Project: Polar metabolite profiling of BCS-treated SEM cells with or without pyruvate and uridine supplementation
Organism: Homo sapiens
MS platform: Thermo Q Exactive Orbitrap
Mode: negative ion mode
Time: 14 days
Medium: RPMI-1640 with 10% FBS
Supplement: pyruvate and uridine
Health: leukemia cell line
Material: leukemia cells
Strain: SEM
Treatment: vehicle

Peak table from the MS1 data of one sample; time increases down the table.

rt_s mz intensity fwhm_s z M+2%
660 88.988 4.7e5 21 - -
660 135.073 1.9e5 9 - -
660 207.005 1.1e5 11 - -
660 135.039 9.1e4 8 - -
660 124.023 6.7e4 74 - -
660 170.958 6.0e4 6 - -
660 118.030 5.5e4 18 - -
660 228.984 5.4e4 16 - -
661 456.993 8.1e5 12 1 -
661 117.019 7.0e5 8 - -
661 735.982 5.9e5 15 1 17
661 99.009 5.6e5 6 - -
661 264.474 2.4e5 10 2 -
661 167.038 7.0e4 58 - -
661 173.118 6.8e4 99 - -
661 732.050 6.1e4 6 - -
661 159.030 5.8e4 20 - -
661 81.046 5.7e4 12 - -
661 221.082 5.6e4 23 - -
661 281.464 5.6e4 5 - -
662 282.020 3.8e5 9 2 -
662 367.486 8.6e4 9 2 -
662 625.940 6.7e4 23 - -
663 112.988 3.8e5 8 - -
663 351.038 3.2e5 27 1 -
663 545.968 2.8e5 12 1 13
663 197.977 2.5e5 24 - -
663 134.047 2.3e5 17 - -
663 78.959 1.9e5 17 - -
663 757.969 1.5e5 21 - -
663 90.971 1.5e5 24 - -
663 795.056 1.2e5 14 - -
663 201.113 1.2e5 170 - -
663 158.925 1.1e5 11 - -
663 197.973 8.1e4 18 - -
663 113.061 8.1e4 61 - -
663 588.980 8.0e4 11 - -
663 166.015 7.9e4 54 - -
663 563.936 6.7e4 9 - -
663 573.965 5.7e4 14 1 -
664 516.973 1.2e5 11 1 -
664 426.021 9.9e5 16 - -
664 549.939 9.8e4 18 - -
664 239.004 9.1e4 36 - -
664 346.057 8.2e4 23 - -
664 587.030 7.9e4 12 - -
664 111.045 6.6e4 60 - -
664 125.061 5.9e4 20 - -
665 379.033 3.2e5 23 1 -
665 587.979 2.4e5 12 - -
665 378.036 9.1e4 21 - -
665 546.502 8.2e4 8 1 -
666 392.903 1.2e5 14 - -
666 153.092 6.7e4 90 - -
666 517.473 6.5e4 11 2 -
666 149.046 6.3e4 30 - -
666 589.978 5.5e4 12 - -
667 402.995 9.1e5 12 1 -
667 123.999 8.9e5 76 - -
667 213.007 1.8e5 11 - -
667 289.115 1.5e5 8 - -
667 427.025 1.1e5 17 - -
667 424.054 7.1e4 8 - -
667 225.150 6.1e4 8 - -
668 561.948 5.5e4 14 - -
669 363.038 4.9e5 20 1 -
669 362.041 1.5e5 16 - -
669 543.935 1.0e5 14 - -
669 102.020 6.8e4 12 - -
669 170.009 6.5e4 55 - -
669 408.031 5.8e4 19 - -
669 580.025 5.6e4 12 - -
670 372.003 1.7e5 10 - -
670 143.108 8.8e5 32 - -
670 106.996 5.3e5 43 - -
670 175.035 2.0e5 6 - -
670 235.170 1.7e5 6 - -
670 93.019 8.6e4 18 - -
672 241.012 2.6e5 9 - -
672 254.991 7.5e4 12 - -
672 75.009 1.1e6 71 - -
672 390.036 4.4e5 5 - -
672 425.038 4.4e5 23 - -
672 407.028 4.2e5 38 - -
672 87.009 4.0e5 27 - -
672 132.030 3.3e5 12 - -
672 396.960 1.9e5 3 - -
672 364.991 1.5e5 5 - -
672 257.981 1.2e5 3 - -
672 197.912 1.2e5 26 - -
672 406.031 1.0e5 24 - -
672 175.017 9.0e4 6 - -
672 135.072 8.8e4 20 - -
672 261.966 8.4e4 15 - -
672 362.051 8.0e4 9 - -
672 154.003 6.4e4 18 - -
672 381.048 6.0e4 6 - -
672 167.989 5.7e4 41 - -
672 88.040 5.6e4 15 - -
673 136.033 1.2e6 17 - -
673 175.035 2.9e5 6 - -
673 353.009 1.9e5 12 - -
673 117.056 6.3e4 121 - -
675 259.022 6.6e4 9 - -
675 154.996 5.9e4 8 - -
676 422.038 6.2e4 15 - -
676 293.050 5.7e4 20 - -
678 129.019 9.3e5 6 - -
678 197.977 2.5e5 18 - -
678 78.959 7.7e4 5 - -
678 134.988 7.5e4 8 - -
678 408.059 6.1e4 29 - -
680 112.988 4.0e5 14 - -
680 341.073 8.9e4 15 1 -
680 424.041 8.5e4 18 - -
680 142.051 5.8e4 35 - -
680 102.020 5.6e4 31 - -
680 201.077 5.5e4 14 - -
681 134.047 1.0e5 9 - -
682 303.083 7.9e5 10 1 1
683 123.999 1.0e6 14 - -
683 335.006 1.4e5 12 - -
683 138.986 7.7e4 46 - -
683 295.031 6.3e4 8 - -
683 153.990 6.2e4 6 - -
683 154.947 5.5e4 22 - -
684 285.073 2.7e5 9 1 -
684 118.998 1.0e6 11 - -
684 149.009 2.8e5 14 - -
684 388.966 1.1e5 24 - -
684 245.030 8.8e4 9 - -
684 198.064 7.8e4 9 - -
684 78.959 7.6e4 9 - -
684 235.046 7.4e4 11 - -
684 206.030 6.2e4 11 - -
684 198.002 5.7e4 11 - -
684 134.989 5.4e4 11 - -
686 402.011 2.6e5 12 1 -
686 184.986 1.9e5 14 - -
686 211.134 6.3e4 38 - -
687 89.024 8.5e5 15 - -
687 99.009 5.4e5 75 - -
687 426.069 1.6e5 15 1 -
687 219.968 1.1e5 25 - -
687 365.036 6.6e4 15 - -
687 257.030 6.2e4 12 - -
687 578.960 5.4e4 17 - -
688 335.043 1.4e5 14 - -
689 123.999 1.1e6 22 - -
689 121.029 7.8e5 22 - -
689 106.996 6.4e5 17 - -
689 87.009 4.0e5 14 - -
689 177.029 2.1e5 43 - -
689 257.981 1.4e5 3 - -
689 359.043 1.3e5 3 - -
689 197.974 1.1e5 6 - -
689 385.062 1.0e5 14 1 -
689 351.057 8.2e4 3 - -
689 146.046 8.0e4 26 - -
689 175.086 6.2e4 29 - -
689 174.017 5.3e4 9 - -
690 115.076 7.6e5 5 - -
690 367.052 2.9e5 18 1 -
690 127.076 1.2e5 170 - -
690 198.003 9.2e4 15 - -
690 174.041 6.6e4 12 - -
690 170.028 6.5e4 51 - -
690 279.233 6.0e4 11 - -
690 154.996 6.0e4 14 - -
690 425.073 5.7e4 11 - -
692 168.981 1.3e5 9 - -
692 198.060 1.2e5 40 - -
692 78.959 6.1e4 5 - -
693 175.033 9.6e4 8 - -
693 178.992 6.9e4 41 - -
695 172.958 1.4e5 52 - -
695 197.914 1.3e5 22 - -
695 197.974 1.1e5 14 - -
695 198.062 1.1e5 11 - -
695 643.119 1.1e5 12 1 17
695 126.020 5.8e4 20 - -
695 141.056 5.6e4 43 - -
695 124.994 5.5e4 20 - -
696 279.036 7.0e4 12 - -
696 277.056 5.4e4 26 - -
696 197.977 3.0e5 29 - -
696 744.087 2.1e5 11 1 -
696 371.539 1.2e5 10 2 -
696 198.004 1.0e5 6 - -
696 93.019 9.0e4 60 - -
696 100.985 6.6e4 37 - -
696 145.123 5.8e4 32 - -
698 143.108 8.2e5 9 - -
698 147.030 5.8e5 40 - -
698 312.008 2.8e5 17 - -
700 390.981 6.6e5 11 1 6
700 267.036 2.9e5 14 1 -
700 389.985 1.6e5 11 - -
700 468.959 7.6e4 12 1 -
700 134.047 6.2e4 15 - -
700 211.034 5.4e4 15 - -
701 313.004 1.1e6 17 1 -
701 393.048 2.0e5 15 - -
701 427.054 2.0e5 7 1 -
701 100.988 1.6e5 14 - -
701 392.052 7.4e4 7 - -
701 345.058 6.4e4 9 - -
702 441.050 1.0e5 9 - -
703 87.009 3.7e5 11 - -
703 281.015 1.6e5 18 - -
703 409.099 1.4e5 14 1 -
703 362.084 5.7e4 11 - -
703 109.041 5.6e4 14 - -
704 321.008 2.2e5 11 1 -
704 307.011 4.6e5 9 - -
704 273.006 2.3e5 9 1 -
704 198.004 1.4e5 14 - -
704 432.985 1.1e5 10 - -
704 617.956 7.8e4 11 - -
704 272.009 6.6e4 9 - -
704 193.008 6.0e4 70 - -
704 235.027 5.5e4 12 - -
705 277.018 9.2e4 11 - -
706 298.917 3.7e5 8 1 8
706 128.968 1.2e5 11 - -
706 306.015 1.1e5 10 - -
706 175.017 9.6e4 22 - -
706 132.995 9.5e4 11 - -
706 376.894 7.5e4 8 - -
706 144.945 5.8e4 14 - -
706 402.926 5.7e4 8 - -
706 340.982 5.3e4 8 - -
707 290.947 1.7e5 10 1 -
707 200.965 3.9e5 12 - -
707 148.955 3.2e5 9 - -
707 110.970 2.7e5 12 - -
707 166.975 1.2e5 11 - -
707 306.926 1.1e5 10 - -
707 202.941 8.4e4 11 - -
707 192.962 6.1e4 9 - -
707 365.931 6.1e4 13 - -
708 312.943 1.0e5 12 1 -
709 210.972 1.0e6 12 - -
709 265.020 6.0e5 18 1 -
709 611.148 2.5e5 13 - -
709 209.976 2.5e5 12 - -
709 289.949 2.0e5 10 - -
709 201.040 1.0e5 11 - -
709 269.942 9.8e4 11 - -
709 116.983 9.5e4 32 - -
709 88.991 8.5e4 6 - -
709 163.113 7.8e4 61 - -
709 204.979 5.9e4 9 - -
709 154.996 5.6e4 8 - -
709 78.959 5.5e4 23 - -
710 287.953 4.0e5 11 - -
710 588.076 1.4e5 10 1 -
710 614.151 6.8e4 14 - -
710 89.024 8.8e5 9 - -
710 112.988 4.3e5 5 - -
710 270.939 3.7e5 12 - -
710 366.927 3.5e5 11 1 11
710 348.917 1.4e5 11 1 -
710 198.060 1.1e5 6 - -
710 198.954 1.0e5 14 - -
710 175.033 8.6e4 15 - -
710 99.045 6.8e4 74 - -
710 215.056 6.2e4 15 - -
712 123.999 1.2e6 12 - -
712 617.155 2.2e5 10 1 -
712 204.999 1.8e5 18 - -
712 278.998 7.0e4 20 - -
712 452.082 6.2e4 10 - -
713 96.960 4.1e5 8 - -
713 245.078 1.1e5 9 - -
713 288.917 1.1e5 133 - -
713 208.938 7.1e4 9 - -
713 154.995 5.9e4 8 - -
715 317.063 1.1e5 9 1 -
716 197.977 3.5e5 12 - -
716 118.942 1.2e5 15 - -
716 408.046 1.0e5 14 - -
716 398.968 6.7e4 9 - -
716 119.035 6.0e4 25 - -
716 415.030 5.8e4 8 - -
716 275.017 5.7e4 7 - -
718 261.073 7.6e4 9 - -
718 143.108 8.1e5 8 - -
718 106.996 6.7e5 31 - -
718 138.971 2.2e5 9 - -
718 216.909 2.2e5 9 - -
718 78.959 1.0e5 6 - -
718 317.936 6.4e4 8 - -
719 409.043 4.0e5 14 1 6
719 252.915 8.1e4 6 - -
719 272.041 8.1e4 11 - -
719 194.928 9.8e5 8 - -
719 272.992 2.8e5 6 - -
719 112.988 2.7e5 9 - -
719 391.032 2.0e5 15 - -
719 186.005 1.6e5 15 - -
719 492.932 1.2e5 7 - -
719 111.020 1.1e5 20 - -
719 196.923 9.2e4 6 - -
719 98.956 9.0e4 9 - -
719 288.987 7.0e4 9 - -
719 306.998 5.7e4 6 - -
719 618.881 5.3e4 8 - -
721 123.999 1.2e6 9 - -
721 174.937 1.4e5 8 - -
721 293.051 1.1e5 12 - -
721 142.014 8.6e4 11 - -
721 624.892 6.1e4 13 - -
721 304.982 5.5e4 8 - -
722 463.004 4.2e5 7 1 -
722 493.946 2.2e5 11 2 -
722 542.928 5.5e4 11 - -
723 602.908 1.8e5 12 - -
724 520.908 1.4e5 14 - -
724 129.019 1.1e6 12 - -
724 251.962 8.0e5 12 2 -
724 216.015 7.7e5 12 - -
724 365.036 6.0e5 12 1 -
724 402.995 5.6e5 15 1 4
724 124.016 5.5e5 11 - -
724 442.017 2.8e5 11 - -
724 125.024 2.5e5 15 - -
724 123.009 2.4e5 17 - -
724 78.959 1.2e5 11 - -
724 392.904 1.2e5 10 1 -
724 381.048 1.2e5 13 - -
724 362.084 9.5e4 12 - -
724 252.960 8.4e4 10 2 -
724 158.925 8.4e4 12 - -
724 564.953 7.8e4 12 - -
724 86.025 6.6e4 14 - -
724 449.024 5.7e4 6 - -
726 526.912 1.2e5 14 - -
726 363.038 1.0e5 11 - -
726 380.052 5.4e4 12 - -
727 415.956 1.1e5 15 - -
727 351.057 1.8e5 11 1 -
727 290.968 1.3e5 11 - -
727 293.997 1.2e5 14 - -
729 372.971 7.9e5 10 1 -
729 294.993 4.9e5 13 - -
729 112.988 4.2e5 8 - -
729 371.975 2.5e5 9 - -
729 450.948 1.5e5 9 1 -
729 191.010 1.3e5 9 - -
729 137.036 9.4e4 40 - -
729 173.118 8.5e4 21 - -
729 122.033 6.8e4 66 - -
729 437.925 6.1e4 8 - -
729 240.059 5.7e4 9 - -
729 217.017 5.6e4 12 - -
730 87.009 4.5e5 34 - -
730 338.989 3.7e5 17 1 -
730 207.015 2.7e5 11 - -
730 153.990 2.0e5 9 - -
730 212.989 1.8e5 11 - -
730 233.030 7.7e4 8 - -
730 224.028 6.1e4 4 - -
730 81.046 5.6e4 55 - -
732 135.945 1.4e5 175 - -
732 310.988 6.0e4 5 - -
733 197.910 4.3e5 6 - -
733 249.170 1.3e5 5 - -
733 116.080 7.0e4 90 - -
735 205.035 1.9e5 8 - -
735 93.001 1.5e5 60 - -
735 253.944 1.2e5 5 - -
735 703.928 1.1e5 9 - -
735 464.991 7.8e4 10 - -
735 234.158 7.6e4 5 - -
735 317.936 6.0e4 8 - -
735 229.072 5.8e4 5 - -
736 89.024 8.1e5 37 - -
736 223.028 3.5e5 518 - -
736 298.047 1.6e5 17 - -
736 215.978 1.4e5 9 - -
736 339.200 1.3e5 5 - -
736 235.942 1.2e5 5 - -
736 633.924 8.9e4 11 - -
736 459.905 8.1e4 17 - -
736 239.140 7.3e4 5 - -
738 110.991 1.3e6 15 - -
738 197.973 1.0e6 11 - -
738 418.963 9.6e5 13 1 10
738 136.994 8.8e5 15 - -
738 198.002 8.4e5 15 - -
738 107.999 6.1e5 14 - -
738 153.945 2.8e5 11 - -
738 109.007 2.3e5 11 - -
738 604.070 1.9e5 9 1 -
738 333.046 1.1e5 22 - -
738 252.960 9.8e4 5 - -
738 277.056 7.8e4 13 - -
738 317.945 7.6e4 5 - -
738 307.213 7.4e4 5 - -
